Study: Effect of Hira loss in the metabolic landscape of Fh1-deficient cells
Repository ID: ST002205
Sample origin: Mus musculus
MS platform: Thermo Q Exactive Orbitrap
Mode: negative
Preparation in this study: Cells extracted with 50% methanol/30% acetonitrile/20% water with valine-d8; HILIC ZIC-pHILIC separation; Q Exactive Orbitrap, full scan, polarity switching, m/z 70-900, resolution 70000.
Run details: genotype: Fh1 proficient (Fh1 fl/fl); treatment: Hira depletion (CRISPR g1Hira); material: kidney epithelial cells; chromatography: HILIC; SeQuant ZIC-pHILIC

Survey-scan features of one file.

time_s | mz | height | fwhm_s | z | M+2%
208 | 336.900 | 1.0e5 | 8 | - | -
208 | 252.136 | 9.4e4 | 12 | - | -
208 | 326.125 | 9.1e4 | 20 | - | -
209 | 217.083 | 9.5e5 | 13 | 1 | -
209 | 136.992 | 6.9e5 | 27 | - | -
209 | 233.084 | 6.5e5 | 8 | - | -
209 | 265.149 | 6.4e5 | 17 | 1 | -
209 | 215.057 | 5.1e5 | 52 | - | -
209 | 257.078 | 4.9e5 | 41 | - | -
209 | 73.029 | 4.2e5 | 37 | - | -
209 | 128.030 | 4.2e5 | 39 | - | -
209 | 315.097 | 4.0e5 | 10 | 1 | -
209 | 375.160 | 4.0e5 | 9 | - | -
209 | 203.068 | 3.7e5 | 18 | - | -
209 | 269.104 | 3.7e5 | 20 | - | -
209 | 351.133 | 3.6e5 | 9 | - | -
209 | 238.128 | 3.4e5 | 15 | - | -
209 | 165.069 | 3.1e5 | 9 | - | -
209 | 386.183 | 3.0e5 | 14 | 1 | -
209 | 80.917 | 2.8e5 | 41 | - | -
209 | 240.088 | 2.7e5 | 23 | - | -
209 | 311.169 | 1.8e5 | 10 | - | -
209 | 232.088 | 1.7e5 | 7 | - | -
209 | 307.167 | 1.7e5 | 17 | - | -
209 | 230.115 | 1.6e5 | 13 | - | -
209 | 260.060 | 1.5e5 | 6 | - | -
209 | 115.921 | 1.4e5 | 10 | - | -
209 | 232.925 | 1.2e5 | 8 | - | -
209 | 145.124 | 1.2e5 | 15 | - | -
209 | 201.041 | 1.2e5 | 21 | - | -
209 | 208.098 | 1.1e5 | 7 | - | -
209 | 207.078 | 1.1e5 | 7 | - | -
209 | 128.072 | 1.1e5 | 38 | - | -
209 | 178.844 | 1.0e5 | 16 | - | -
209 | 247.138 | 9.3e4 | 7 | - | -
209 | 419.012 | 9.0e4 | 13 | - | -
210 | 306.059 | 9.7e5 | 9 | 1 | -
210 | 138.020 | 8.4e5 | 14 | - | -
210 | 184.062 | 6.9e5 | 64 | 1 | -
210 | 408.142 | 5.4e5 | 8 | 1 | -
210 | 201.088 | 4.8e5 | 9 | - | -
210 | 222.792 | 2.9e5 | 32 | - | -
210 | 78.919 | 2.5e5 | 68 | - | -
210 | 282.099 | 2.3e5 | 37 | - | -
210 | 189.058 | 2.2e5 | 7 | - | -
210 | 173.093 | 1.8e5 | 9 | - | -
210 | 324.987 | 1.8e5 | 9 | - | -
210 | 322.989 | 1.6e5 | 9 | - | -
210 | 71.014 | 1.5e5 | 121 | - | -
210 | 382.207 | 1.4e5 | 10 | - | -
210 | 306.077 | 1.4e5 | 19 | - | -
210 | 418.188 | 1.4e5 | 9 | - | -
210 | 317.018 | 1.3e5 | 13 | - | -
210 | 263.024 | 1.3e5 | 9 | - | -
210 | 300.146 | 1.3e5 | 7 | - | -
210 | 260.130 | 1.0e5 | 10 | - | -
210 | 262.145 | 1.0e5 | 17 | - | -
210 | 314.141 | 9.2e4 | 14 | - | -
210 | 317.125 | 9.1e4 | 14 | - | -
211 | 372.106 | 1.1e6 | 12 | 1 | -
211 | 87.045 | 1.1e6 | 38 | - | -
211 | 111.020 | 2.7e5 | 12 | - | -
211 | 510.247 | 1.8e5 | 24 | - | -
211 | 189.041 | 1.7e5 | 71 | - | -
211 | 325.157 | 1.4e5 | 10 | - | -
211 | 238.044 | 1.4e5 | 9 | - | -
211 | 242.104 | 1.3e5 | 15 | - | -
211 | 302.036 | 1.3e5 | 9 | - | -
211 | 279.040 | 1.2e5 | 7 | - | -
211 | 294.180 | 1.2e5 | 15 | - | -
211 | 231.088 | 1.1e5 | 13 | - | -
211 | 257.068 | 1.0e5 | 15 | - | -
211 | 368.083 | 9.6e4 | 8 | - | -
211 | 253.218 | 9.4e4 | 12 | - | -
212 | 221.013 | 4.5e5 | 14 | - | -
212 | 243.063 | 3.4e5 | 10 | - | -
212 | 173.057 | 1.2e5 | 16 | - | -
212 | 383.077 | 1.1e5 | 7 | - | -
212 | 161.063 | 1.1e5 | 14 | - | -
213 | 342.087 | 2.0e5 | 10 | - | -
213 | 229.083 | 1.6e5 | 10 | - | -
213 | 276.040 | 1.4e5 | 8 | - | -
213 | 308.074 | 1.3e5 | 10 | - | -
213 | 390.116 | 9.0e4 | 12 | - | -
213 | 255.088 | 8.9e4 | 30 | - | -
215 | 239.040 | 4.2e5 | 12 | - | -
215 | 224.791 | 2.1e5 | 32 | - | -
215 | 374.121 | 2.0e5 | 9 | - | -
215 | 204.088 | 1.7e5 | 17 | - | -
215 | 141.075 | 1.2e5 | 17 | - | -
215 | 223.040 | 1.1e5 | 12 | - | -
215 | 279.126 | 1.0e5 | 7 | - | -
215 | 317.140 | 9.8e4 | 18 | - | -
215 | 199.098 | 8.9e4 | 50 | - | -
216 | 93.035 | 1.2e6 | 16 | - | -
216 | 91.040 | 6.1e5 | 20 | - | -
216 | 74.025 | 1.7e5 | 36 | - | -
216 | 264.109 | 1.5e5 | 12 | - | -
216 | 245.078 | 1.3e5 | 9 | - | -
217 | 156.964 | 1.6e5 | 9 | - | -
